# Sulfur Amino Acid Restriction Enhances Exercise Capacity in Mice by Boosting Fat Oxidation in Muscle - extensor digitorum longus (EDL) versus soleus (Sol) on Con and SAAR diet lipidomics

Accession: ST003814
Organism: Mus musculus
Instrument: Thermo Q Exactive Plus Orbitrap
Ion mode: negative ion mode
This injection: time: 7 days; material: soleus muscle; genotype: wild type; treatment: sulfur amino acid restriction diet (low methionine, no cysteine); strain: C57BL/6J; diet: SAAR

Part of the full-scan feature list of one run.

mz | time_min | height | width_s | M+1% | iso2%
913.564 | 10.06 | 1.4e5 | 31 | - | -
813.597 | 10.08 | 9.6e5 | 12 | 41 | 15
953.829 | 10.08 | 9.4e5 | 8 | 53 | 31
841.627 | 10.08 | 8.2e5 | 18 | 44 | 12
555.442 | 10.08 | 6.2e5 | 8 | 43 | -
965.759 | 10.08 | 5.5e5 | 12 | 63 | 26
465.223 | 10.08 | 5.0e5 | 18 | 34 | -
439.252 | 10.08 | 4.4e5 | 17 | 30 | -
497.421 | 10.08 | 4.1e5 | 15 | 25 | -
511.437 | 10.08 | 3.8e5 | 22 | 38 | -
335.220 | 10.08 | 3.7e5 | 15 | - | -
507.441 | 10.08 | 3.3e5 | 8 | 32 | -
775.620 | 10.08 | 2.9e5 | 22 | 49 | -
789.636 | 10.08 | 2.8e5 | 11 | 43 | -
577.424 | 10.08 | 2.5e5 | 10 | - | -
860.447 | 10.08 | 2.4e5 | 14 | - | -
369.204 | 10.08 | 2.0e5 | 15 | - | -
471.348 | 10.08 | 1.8e5 | 22 | 30 | -
547.226 | 10.08 | 1.8e5 | 12 | - | -
464.056 | 10.08 | 1.8e5 | 15 | - | -
817.630 | 10.08 | 1.7e5 | 10 | - | -
482.429 | 10.08 | 1.7e5 | 12 | - | -
527.431 | 10.08 | 1.6e5 | 15 | - | -
677.406 | 10.08 | 1.5e5 | 11 | - | -
803.619 | 10.08 | 1.5e5 | 10 | - | -
441.212 | 10.08 | 1.4e5 | 19 | - | -
679.981 | 10.08 | 1.3e5 | 7 | - | -
699.600 | 10.10 | 9.2e5 | 11 | 56 | 16
397.205 | 10.10 | 6.6e5 | 17 | 31 | -
831.555 | 10.10 | 4.4e5 | 14 | 67 | -
537.452 | 10.10 | 4.0e5 | 18 | 42 | -
707.427 | 10.10 | 3.9e5 | 11 | 38 | -
404.296 | 10.10 | 3.9e5 | 10 | - | -
806.607 | 10.10 | 3.6e5 | 14 | 49 | -
239.121 | 10.10 | 2.1e5 | 6 | - | -
337.194 | 10.10 | 1.8e5 | 10 | - | -
925.797 | 10.10 | 1.6e5 | 8 | - | -
706.520 | 10.10 | 1.5e5 | 7 | - | -
993.789 | 10.10 | 1.5e5 | 8 | 78 | -
425.400 | 10.13 | 6.6e5 | 10 | 30 | -
779.588 | 10.13 | 6.2e5 | 14 | 51 | 38
941.829 | 10.13 | 5.8e5 | 11 | 87 | 29
367.321 | 10.13 | 4.0e5 | 12 | 21 | -
495.442 | 10.13 | 3.9e5 | 12 | 32 | -
481.298 | 10.13 | 2.8e5 | 17 | - | -
543.442 | 10.13 | 2.7e5 | 8 | - | -
862.444 | 10.13 | 2.3e5 | 14 | 60 | -
462.059 | 10.13 | 2.1e5 | 21 | - | -
480.414 | 10.13 | 1.6e5 | 29 | - | -
558.438 | 10.13 | 1.4e5 | 10 | - | -
253.091 | 10.13 | 1.3e5 | 12 | - | -
291.233 | 10.15 | 3.8e5 | 21 | - | -
857.593 | 10.15 | 3.1e5 | 12 | - | -
831.490 | 10.15 | 2.5e5 | 11 | - | -
521.457 | 10.15 | 2.5e5 | 15 | 38 | -
997.764 | 10.15 | 2.2e5 | 12 | - | -
326.278 | 10.15 | 1.6e5 | 11 | - | -
597.473 | 10.15 | 1.4e5 | 25 | - | -
525.452 | 10.17 | 2.8e5 | 15 | 48 | -
282.244 | 10.17 | 2.5e5 | 8 | - | -
425.218 | 10.17 | 2.2e5 | 10 | - | -
785.448 | 10.17 | 1.7e5 | 7 | - | -
242.176 | 10.19 | 9.0e5 | 8 | 16 | -
499.364 | 10.19 | 5.1e5 | 10 | 31 | -
896.565 | 10.19 | 3.3e5 | 36 | 57 | -
405.300 | 10.19 | 2.1e5 | 21 | - | -
319.228 | 10.19 | 2.1e5 | 11 | - | -
389.306 | 10.19 | 2.0e5 | 46 | 28 | -
641.426 | 10.19 | 1.9e5 | 15 | 40 | -
292.025 | 10.19 | 1.7e5 | 42 | - | -
377.306 | 10.19 | 1.7e5 | 38 | - | -
421.369 | 10.22 | 7.6e5 | 20 | 31 | -
505.426 | 10.22 | 1.8e5 | 20 | 38 | -
396.356 | 10.22 | 1.6e5 | 13 | - | -
441.395 | 10.22 | 1.5e5 | 8 | - | -
840.538 | 10.22 | 1.4e5 | 43 | 51 | -
497.327 | 10.22 | 1.3e5 | 7 | - | -
327.290 | 10.24 | 1.8e5 | 13 | - | -
311.259 | 10.26 | 2.4e5 | 11 | - | -
846.551 | 10.26 | 1.8e5 | 21 | - | -
696.425 | 10.26 | 1.7e5 | 10 | - | -
541.309 | 10.26 | 1.6e5 | 6 | - | -
479.374 | 10.26 | 1.3e5 | 17 | - | -
854.519 | 10.29 | 6.5e5 | 36 | 51 | -
711.449 | 10.29 | 1.5e5 | 10 | - | -
459.361 | 10.31 | 5.8e5 | 10 | 32 | 31
505.388 | 10.31 | 2.7e5 | 10 | 36 | -
486.380 | 10.31 | 2.0e5 | 10 | 28 | -
940.592 | 10.31 | 1.5e5 | 47 | 64 | -
234.976 | 10.31 | 1.3e5 | 53 | - | -
713.583 | 10.31 | 1.3e5 | 10 | - | -
323.221 | 10.33 | 8.5e5 | 8 | 18 | -
386.328 | 10.33 | 7.4e5 | 10 | 25 | -
956.587 | 10.33 | 4.0e5 | 35 | 57 | 28
293.249 | 10.33 | 2.2e5 | 36 | - | -
335.179 | 10.33 | 1.8e5 | 8 | - | -
856.532 | 10.36 | 2.3e5 | 28 | 38 | -
757.611 | 10.38 | 4.1e5 | 11 | 52 | -
760.588 | 10.38 | 2.9e5 | 8 | 64 | -
733.566 | 10.38 | 2.7e5 | 13 | 52 | -
